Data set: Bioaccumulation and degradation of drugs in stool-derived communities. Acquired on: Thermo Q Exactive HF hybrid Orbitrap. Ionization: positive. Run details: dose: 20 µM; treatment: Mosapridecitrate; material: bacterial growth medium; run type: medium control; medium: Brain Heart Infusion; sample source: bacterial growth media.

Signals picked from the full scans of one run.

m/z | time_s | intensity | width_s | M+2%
348.1556 | 122 | 8.2e5 | 3 | -
644.4131 | 122 | 7.1e5 | 3 | -
137.0710 | 122 | 6.9e5 | 3 | -
491.2866 | 122 | 6.8e5 | 4 | -
240.1018 | 122 | 5.8e5 | 2 | -
165.1134 | 122 | 4.8e5 | 4 | -
283.1653 | 122 | 4.4e5 | 5 | -
118.3172 | 122 | 3.9e5 | 2 | -
434.2766 | 122 | 3.7e5 | 7 | -
289.2234 | 122 | 3.6e5 | 3 | -
322.7104 | 122 | 3.5e5 | 3 | -
301.1553 | 122 | 3.5e5 | 3 | -
279.1594 | 122 | 3.3e5 | 7 | -
228.1707 | 123 | 1.5e6 | 3 | -
540.3759 | 123 | 1.1e6 | 3 | -
332.2079 | 123 | 8.3e5 | 2 | -
166.1339 | 123 | 6.6e5 | 4 | -
244.0970 | 123 | 5.0e5 | 2 | -
251.1139 | 123 | 5.0e5 | 3 | -
417.2496 | 123 | 4.5e5 | 6 | -
228.1231 | 123 | 4.2e5 | 3 | -
259.1289 | 123 | 4.1e5 | 3 | -
98.0604 | 123 | 3.7e5 | 3 | -
98.8298 | 123 | 3.4e5 | 4 | -
378.2390 | 123 | 3.5e6 | 3 | -
232.1182 | 123 | 1.3e6 | 4 | -
445.2446 | 123 | 1.2e6 | 4 | -
401.2761 | 123 | 1.0e6 | 3 | -
496.3238 | 123 | 1.0e6 | 3 | -
158.0813 | 123 | 6.6e5 | 7 | -
101.0713 | 123 | 6.1e5 | 8 | -
225.1597 | 123 | 3.8e5 | 2 | -
436.2917 | 123 | 3.7e5 | 2 | -
270.1238 | 123 | 3.3e5 | 1 | -
249.0905 | 124 | 1.3e6 | 2 | -
213.1234 | 124 | 1.1e6 | 3 | -
303.1339 | 124 | 8.1e5 | 2 | -
126.0775 | 124 | 6.7e5 | 2 | -
392.1817 | 124 | 5.7e5 | 3 | -
523.3602 | 124 | 5.1e5 | 2 | -
208.1082 | 124 | 4.2e5 | 2 | -
131.1180 | 124 | 1.9e6 | 4 | -
498.3288 | 124 | 1.8e6 | 2 | -
228.0979 | 124 | 6.2e5 | 3 | -
324.1455 | 124 | 5.2e5 | 2 | -
435.2603 | 124 | 4.3e5 | 4 | -
301.2484 | 124 | 3.8e5 | 2 | -
316.1868 | 124 | 3.6e5 | 4 | -
635.3288 | 124 | 3.4e5 | 2 | -
124.0871 | 125 | 4.3e6 | 7 | -
140.0707 | 125 | 3.4e6 | 3 | -
211.1442 | 125 | 3.0e6 | 3 | -
268.1292 | 125 | 2.5e6 | 2 | -
174.1238 | 125 | 1.5e6 | 3 | -
155.1179 | 125 | 1.5e6 | 2 | -
282.1925 | 125 | 1.5e6 | 2 | -
151.0866 | 125 | 1.3e6 | 3 | -
359.2078 | 125 | 1.0e6 | 2 | -
185.1285 | 125 | 9.0e5 | 3 | -
154.1088 | 125 | 7.2e5 | 2 | -
678.4189 | 125 | 6.0e5 | 3 | -
273.1444 | 125 | 5.4e5 | 3 | -
157.0972 | 125 | 5.3e5 | 3 | -
684.3718 | 125 | 4.9e5 | 2 | -
174.1125 | 125 | 4.5e5 | 4 | -
429.2347 | 125 | 4.5e5 | 7 | -
243.0798 | 125 | 4.2e5 | 3 | -
538.3603 | 125 | 3.6e5 | 5 | -
296.1970 | 125 | 3.4e5 | 5 | -
213.1059 | 125 | 3.4e5 | 3 | -
411.2242 | 125 | 3.4e5 | 3 | -
252.1093 | 125 | 3.3e5 | 2 | -
171.1129 | 125 | 3.5e6 | 2 | -
113.0712 | 125 | 1.9e6 | 2 | -
210.1126 | 125 | 1.7e6 | 3 | -
239.0849 | 125 | 1.4e6 | 3 | -
106.0865 | 125 | 1.2e6 | 2 | -
415.2916 | 125 | 9.9e5 | 6 | -
270.2176 | 125 | 8.7e5 | 2 | -
238.1187 | 125 | 8.6e5 | 2 | -
414.2237 | 125 | 8.4e5 | 2 | -
532.3135 | 125 | 7.7e5 | 3 | -
172.1080 | 125 | 5.4e5 | 3 | -
708.4297 | 125 | 5.1e5 | 2 | -
150.0662 | 125 | 4.6e5 | 2 | -
126.0915 | 125 | 4.3e5 | 2 | -
288.1012 | 125 | 4.3e5 | 3 | -
366.2254 | 125 | 4.2e5 | 3 | -
352.1658 | 125 | 4.1e5 | 2 | -
314.0918 | 125 | 3.4e6 | 3 | -
377.1457 | 125 | 2.2e6 | 2 | -
172.0969 | 125 | 1.3e6 | 3 | -
143.1179 | 125 | 7.9e5 | 3 | -
285.1554 | 125 | 5.2e5 | 2 | -
539.2536 | 125 | 3.7e5 | 2 | -
273.1269 | 126 | 2.5e6 | 3 | -
388.2921 | 126 | 1.7e6 | 3 | -
319.1655 | 126 | 1.3e6 | 3 | -
337.2234 | 126 | 9.1e5 | 3 | -
280.1659 | 126 | 6.0e5 | 3 | -
459.2631 | 126 | 5.7e5 | 5 | -
643.3818 | 126 | 5.3e5 | 2 | -
355.1868 | 126 | 5.3e5 | 5 | -
244.1291 | 126 | 4.5e5 | 3 | -
238.1077 | 126 | 3.4e5 | 2 | -
485.3451 | 126 | 3.9e6 | 3 | -
215.1392 | 126 | 1.3e6 | 3 | -
176.1281 | 126 | 1.2e6 | 2 | -
252.1820 | 126 | 1.2e6 | 2 | -
199.1441 | 126 | 1.2e6 | 4 | -
159.1129 | 126 | 1.1e6 | 3 | -
218.1388 | 126 | 8.3e5 | 2 | -
226.1547 | 126 | 8.0e5 | 2 | -
447.2602 | 126 | 8.0e5 | 8 | -
147.0765 | 126 | 7.4e5 | 2 | -
247.1290 | 126 | 7.1e5 | 5 | -
205.0970 | 126 | 5.9e5 | 2 | -
154.0976 | 126 | 4.3e5 | 2 | -
269.0883 | 127 | 4.6e6 | 3 | -
564.3508 | 127 | 2.5e6 | 2 | -
213.0872 | 127 | 1.6e6 | 3 | -
449.2740 | 127 | 1.1e6 | 3 | -
465.2477 | 127 | 5.5e5 | 2 | -
214.1549 | 127 | 3.6e5 | 3 | -
407.2390 | 127 | 4.4e6 | 3 | -
503.2002 | 127 | 2.2e6 | 2 | -
60.0643 | 127 | 1.7e6 | 11 | -
443.2502 | 127 | 1.5e6 | 3 | -
256.2023 | 127 | 1.4e6 | 2 | -
673.3193 | 127 | 1.1e6 | 3 | -
576.3501 | 127 | 9.6e5 | 2 | -
293.2335 | 127 | 5.3e5 | 2 | -
217.1083 | 127 | 4.8e5 | 5 | -
182.0924 | 127 | 3.8e5 | 3 | -
110.0715 | 128 | 3.3e6 | 2 | -
562.3351 | 128 | 2.1e6 | 2 | -
271.1650 | 128 | 1.4e6 | 3 | -
82.0535 | 128 | 1.3e6 | 2 | -
431.2324 | 128 | 8.5e5 | 6 | -
261.1447 | 128 | 6.5e5 | 7 | -
350.2071 | 128 | 6.2e5 | 4 | -
134.1177 | 128 | 6.2e5 | 2 | -
249.1602 | 128 | 5.9e5 | 3 | -
385.2083 | 128 | 5.5e5 | 7 | -
305.1500 | 128 | 4.9e5 | 2 | -
69.7058 | 128 | 4.8e5 | 4 | -
387.2601 | 128 | 4.6e5 | 5 | -
185.0920 | 128 | 4.5e5 | 4 | -
722.3975 | 128 | 4.4e5 | 2 | -
456.2455 | 128 | 4.3e5 | 2 | -
156.8353 | 128 | 3.3e5 | 4 | -
238.1916 | 128 | 3.1e6 | 2 | -
231.1165 | 128 | 2.7e6 | 8 | -
150.0776 | 128 | 1.2e6 | 2 | -
234.1126 | 128 | 1.2e6 | 3 | -
314.1790 | 128 | 1.1e6 | 3 | -
287.1713 | 128 | 9.6e5 | 2 | -
313.1436 | 128 | 8.1e5 | 47 | -
650.3348 | 128 | 7.2e5 | 2 | -
69.7046 | 128 | 6.8e5 | 4 | -
400.2919 | 128 | 5.1e5 | 8 | -
560.2839 | 128 | 4.3e5 | 3 | -
482.2975 | 128 | 4.0e5 | 3 | -
685.3672 | 128 | 3.6e5 | 2 | -
195.1606 | 128 | 3.6e6 | 2 | -
169.0972 | 128 | 3.3e6 | 3 | -
344.1818 | 128 | 1.7e6 | 2 | -
207.1130 | 128 | 1.6e6 | 2 | -
649.3323 | 128 | 1.0e6 | 4 | -
694.4144 | 128 | 1.0e6 | 2 | -
790.4131 | 128 | 8.3e5 | 5 | -
386.2761 | 128 | 7.8e5 | 4 | -
266.1024 | 128 | 6.3e5 | 2 | -
544.3134 | 128 | 6.0e5 | 2 | -
233.1032 | 128 | 5.8e5 | 2 | -
361.1984 | 128 | 5.6e5 | 7 | -
282.1819 | 128 | 5.6e5 | 2 | -
159.0917 | 128 | 4.9e5 | 2 | -
589.3438 | 128 | 4.4e5 | 2 | -
226.1187 | 128 | 4.4e5 | 3 | -
238.1553 | 128 | 3.9e5 | 7 | -
210.1236 | 128 | 3.7e5 | 5 | -
304.1768 | 129 | 4.3e6 | 2 | -
140.0898 | 129 | 4.1e6 | 2 | -
83.0496 | 129 | 3.5e6 | 2 | -
324.1457 | 129 | 3.2e6 | 2 | -
297.1268 | 129 | 2.4e6 | 2 | -
224.1759 | 129 | 2.1e6 | 2 | -
67.5474 | 129 | 7.3e5 | 3 | -
164.1363 | 129 | 6.1e5 | 28 | -
176.0818 | 129 | 5.6e5 | 2 | -
275.1058 | 129 | 5.6e5 | 2 | -
137.0710 | 129 | 5.5e5 | 3 | -
89.0601 | 129 | 5.5e5 | 22 | -
528.2487 | 129 | 1.6e6 | 2 | -
118.0977 | 129 | 7.1e5 | 2 | -
680.3985 | 129 | 6.8e5 | 2 | -
754.4503 | 129 | 6.5e5 | 4 | -
273.1449 | 129 | 6.4e5 | 3 | -
396.2243 | 129 | 5.8e5 | 3 | -
484.3132 | 129 | 5.1e5 | 2 | -
98.0716 | 129 | 5.1e5 | 2 | -
304.1657 | 130 | 2.0e6 | 2 | -
183.1128 | 130 | 1.8e6 | 3 | -
294.1674 | 130 | 1.5e6 | 2 | -
346.1608 | 130 | 7.5e5 | 2 | -
497.3449 | 130 | 6.3e5 | 3 | -
507.2088 | 130 | 4.4e5 | 5 | -
414.1876 | 130 | 3.3e5 | 4 | -
293.1721 | 130 | 3.7e6 | 2 | -
257.1008 | 130 | 2.3e6 | 2 | -
326.1711 | 130 | 1.3e6 | 6 | -
335.0438 | 130 | 1.2e6 | 2 | -
76.0762 | 130 | 1.2e6 | 3 | -
513.2685 | 130 | 1.1e6 | 2 | -
117.1024 | 130 | 1.1e6 | 2 | -
202.1551 | 130 | 1.0e6 | 3 | -
479.2870 | 130 | 7.7e5 | 3 | -
214.1072 | 130 | 7.4e5 | 4 | -
217.1545 | 130 | 7.1e5 | 2 | -
273.0746 | 130 | 7.1e5 | 2 | -
271.1402 | 130 | 4.2e5 | 4 | -
157.1336 | 130 | 4.0e5 | 3 | -
725.3985 | 130 | 3.6e6 | 2 | -
173.1285 | 130 | 1.4e6 | 3 | -
673.4036 | 130 | 1.2e6 | 2 | -
550.3348 | 130 | 1.1e6 | 2 | -
374.2760 | 130 | 1.0e6 | 2 | -
158.0964 | 130 | 1.0e6 | 2 | -
549.3398 | 130 | 9.5e5 | 3 | -
207.1239 | 130 | 8.2e5 | 2 | -
82.0536 | 130 | 7.3e5 | 2 | -
732.4658 | 130 | 6.7e5 | 2 | -
253.1184 | 130 | 5.2e5 | 6 | -
728.4348 | 130 | 5.1e5 | 2 | -
223.1444 | 130 | 4.7e5 | 3 | -
122.8197 | 130 | 4.2e5 | 2 | -
292.1181 | 130 | 3.9e5 | 3 | -
546.3279 | 130 | 3.8e5 | 3 | -
326.2074 | 130 | 3.5e5 | 3 | -
631.3202 | 131 | 3.7e6 | 2 | -
524.3446 | 131 | 3.3e6 | 3 | -
386.1684 | 131 | 2.9e6 | 2 | -
581.3660 | 131 | 2.0e6 | 2 | -
229.1549 | 131 | 1.6e6 | 4 | -
399.2601 | 131 | 1.4e6 | 5 | -
657.3971 | 131 | 1.3e6 | 3 | -
422.2398 | 131 | 1.1e6 | 3 | -
126.0664 | 131 | 9.9e5 | 3 | -
334.1402 | 131 | 5.9e5 | 2 | -
498.3286 | 131 | 5.0e5 | 4 | -
170.0812 | 131 | 5.0e5 | 3 | -
171.1128 | 131 | 4.9e5 | 3 | -
616.3812 | 131 | 4.6e5 | 2 | -
445.3020 | 131 | 4.4e5 | 4 | -
220.1082 | 131 | 4.3e5 | 4 | -
425.2755 | 131 | 4.0e5 | 3 | -
276.1708 | 131 | 3.9e6 | 2 | -
393.2358 | 131 | 3.6e6 | 2 | -
221.1034 | 131 | 2.6e6 | 2 | -
638.3874 | 131 | 2.5e6 | 2 | -
282.1563 | 131 | 1.6e6 | 3 | -
315.1917 | 131 | 9.9e5 | 2 | -
433.2447 | 131 | 8.8e5 | 5 | -
413.2757 | 131 | 7.8e5 | 5 | -
401.2760 | 131 | 7.8e5 | 4 | -
602.3667 | 131 | 7.8e5 | 3 | -
289.2239 | 131 | 5.1e5 | 2 | -
60.5460 | 131 | 5.1e5 | 2 | -
349.1759 | 131 | 5.0e5 | 2 | -
724.4010 | 131 | 5.0e5 | 3 | -
243.1835 | 131 | 4.5e5 | 3 | -
314.1497 | 131 | 4.2e5 | 3 | -
60.5469 | 131 | 3.9e5 | 3 | -
267.1161 | 131 | 3.6e5 | 3 | -
455.2615 | 132 | 3.5e6 | 2 | -
360.1949 | 132 | 2.9e6 | 8 | -
303.1062 | 132 | 2.8e6 | 2 | -
229.0642 | 132 | 2.6e6 | 3 | -
305.1497 | 132 | 1.2e6 | 2 | -
225.1598 | 132 | 1.2e6 | 3 | -
378.1659 | 132 | 9.8e5 | 2 | -
259.1654 | 132 | 9.0e5 | 2 | -
618.3611 | 132 | 7.9e5 | 2 | -
181.0721 | 132 | 6.9e5 | 2 | -
419.1903 | 132 | 6.6e5 | 2 | -
477.2713 | 132 | 5.9e5 | 4 | -
172.9564 | 132 | 5.9e5 | 3 | -
99.3006 | 132 | 5.8e5 | 2 | -
519.2928 | 132 | 5.5e5 | 2 | -
399.2725 | 132 | 5.4e5 | 2 | -
228.0689 | 132 | 4.9e5 | 2 | -
253.1544 | 132 | 4.8e5 | 5 | -
317.1708 | 132 | 3.7e5 | 2 | -
213.1234 | 132 | 4.5e6 | 2 | -
207.0878 | 132 | 3.6e6 | 2 | -
115.0868 | 132 | 3.4e6 | 2 | -
185.1285 | 132 | 2.2e6 | 3 | -
153.0539 | 132 | 2.1e6 | 2 | -
376.1602 | 132 | 1.8e6 | 2 | -
258.1086 | 132 | 1.6e6 | 2 | -
461.3334 | 132 | 1.4e6 | 2 | -
548.2577 | 132 | 1.2e6 | 2 | -
210.1600 | 132 | 1.2e6 | 2 | -
225.0870 | 132 | 1.1e6 | 2 | -
236.1758 | 132 | 1.1e6 | 2 | -
355.1613 | 132 | 1.0e6 | 2 | -
428.2507 | 132 | 9.7e5 | 3 | -
414.2345 | 132 | 8.6e5 | 2 | -
441.2232 | 132 | 8.1e5 | 5 | -
547.2977 | 132 | 8.1e5 | 3 | -
170.0923 | 132 | 7.4e5 | 2 | -
351.2027 | 132 | 7.3e5 | 2 | -
182.0813 | 132 | 6.8e5 | 6 | -
321.1447 | 132 | 6.7e5 | 2 | -
210.1351 | 132 | 6.5e5 | 3 | -
240.1230 | 132 | 6.2e5 | 4 | -
339.1663 | 132 | 5.6e5 | 2 | -
135.0302 | 132 | 5.5e5 | 2 | -
99.3027 | 132 | 5.1e5 | 2 | -
720.3817 | 132 | 5.0e5 | 2 | -
210.1116 | 132 | 4.7e5 | 5 | -
415.2192 | 132 | 4.3e5 | 4 | -
62.0358 | 132 | 4.2e5 | 3 | -
153.0408 | 132 | 4.2e5 | 2 | -
379.1978 | 132 | 4.1e5 | 2 | -
394.1764 | 132 | 4.0e5 | 2 | -
304.1659 | 133 | 4.2e6 | 2 | -
251.1140 | 133 | 3.3e6 | 2 | -
239.1390 | 133 | 1.9e6 | 3 | -
240.1707 | 133 | 1.4e6 | 2 | -
604.3456 | 133 | 1.4e6 | 3 | -
271.1651 | 133 | 1.2e6 | 2 | -
181.0972 | 133 | 1.2e6 | 4 | -
88.0761 | 133 | 1.1e6 | 3 | -
268.1041 | 133 | 1.0e6 | 3 | -
346.2339 | 133 | 1.0e6 | 4 | -
335.1458 | 133 | 9.2e5 | 2 | -
185.0921 | 133 | 7.5e5 | 3 | -
258.1338 | 133 | 7.3e5 | 3 | -
358.2084 | 133 | 6.8e5 | 2 | -
259.1287 | 133 | 6.4e5 | 5 | -
250.1187 | 133 | 5.4e5 | 2 | -
123.0554 | 133 | 5.1e5 | 3 | -
145.1336 | 133 | 5.0e5 | 2 | -
322.1396 | 133 | 4.6e5 | 2 | -
368.2180 | 133 | 4.4e5 | 5 | -
190.1073 | 133 | 4.4e5 | 2 | -
266.1137 | 133 | 3.3e5 | 3 | -
540.3394 | 133 | 3.3e5 | 3 | -
404.1330 | 133 | 2.5e6 | 2 | -
358.1428 | 133 | 2.2e6 | 4 | -
235.0747 | 133 | 1.7e6 | 4 | -
209.1285 | 133 | 1.3e6 | 3 | -
140.0819 | 133 | 1.1e6 | 2 | -
429.2347 | 133 | 8.8e5 | 2 | -
484.3128 | 133 | 7.6e5 | 2 | -
232.1676 | 133 | 7.5e5 | 4 | -
302.1711 | 133 | 7.3e5 | 3 | -
232.1290 | 133 | 6.7e5 | 3 | -
189.1234 | 133 | 4.7e5 | 2 | -
236.0588 | 133 | 4.5e5 | 5 | -
553.2994 | 133 | 4.2e5 | 4 | -
275.1241 | 133 | 3.5e5 | 2 | -
344.1816 | 133 | 3.1e6 | 2 | -
689.4348 | 133 | 2.5e6 | 4 | 11
225.1236 | 133 | 1.4e6 | 5 | -
345.2211 | 133 | 1.4e6 | 3 | -
203.1293 | 133 | 1.3e6 | 2 | -
317.1817 | 133 | 1.1e6 | 3 | -
193.0972 | 133 | 6.1e5 | 3 | -
279.6681 | 133 | 5.3e5 | 3 | -
132.5722 | 133 | 5.3e5 | 2 | -
199.1078 | 133 | 5.0e5 | 9 | -
303.2109 | 133 | 4.8e5 | 4 | -
653.3399 | 133 | 4.4e5 | 3 | -
265.6526 | 133 | 4.1e5 | 2 | -
291.1339 | 133 | 3.8e5 | 3 | -
373.2447 | 133 | 3.8e5 | 5 | -
183.0765 | 133 | 3.5e5 | 3 | -
132.5753 | 133 | 3.5e5 | 2 | -
171.0764 | 133 | 3.4e5 | 4 | -
102.0552 | 133 | 3.3e5 | 3 | -
86.0968 | 134 | 4.5e6 | 12 | -
219.0977 | 134 | 5.5e5 | 3 | -
338.1823 | 134 | 2.5e6 | 2 | -
419.2321 | 134 | 1.9e6 | 2 | -
233.1034 | 134 | 1.9e6 | 2 | -
279.0984 | 134 | 1.1e6 | 4 | -
162.0762 | 134 | 6.9e5 | 3 | -
228.1232 | 134 | 5.8e5 | 2 | -
226.1184 | 134 | 5.3e5 | 3 | -
272.1241 | 134 | 4.9e5 | 2 | -
338.0502 | 134 | 4.5e5 | 2 | -
496.2764 | 134 | 4.4e5 | 3 | -
713.0673 | 135 | 3.9e6 | 2 | 80
343.1877 | 135 | 3.2e6 | 3 | -
711.0701 | 135 | 3.1e6 | 3 | -
63.5394 | 135 | 1.9e6 | 2 | -
717.0612 | 135 | 1.9e6 | 3 | -
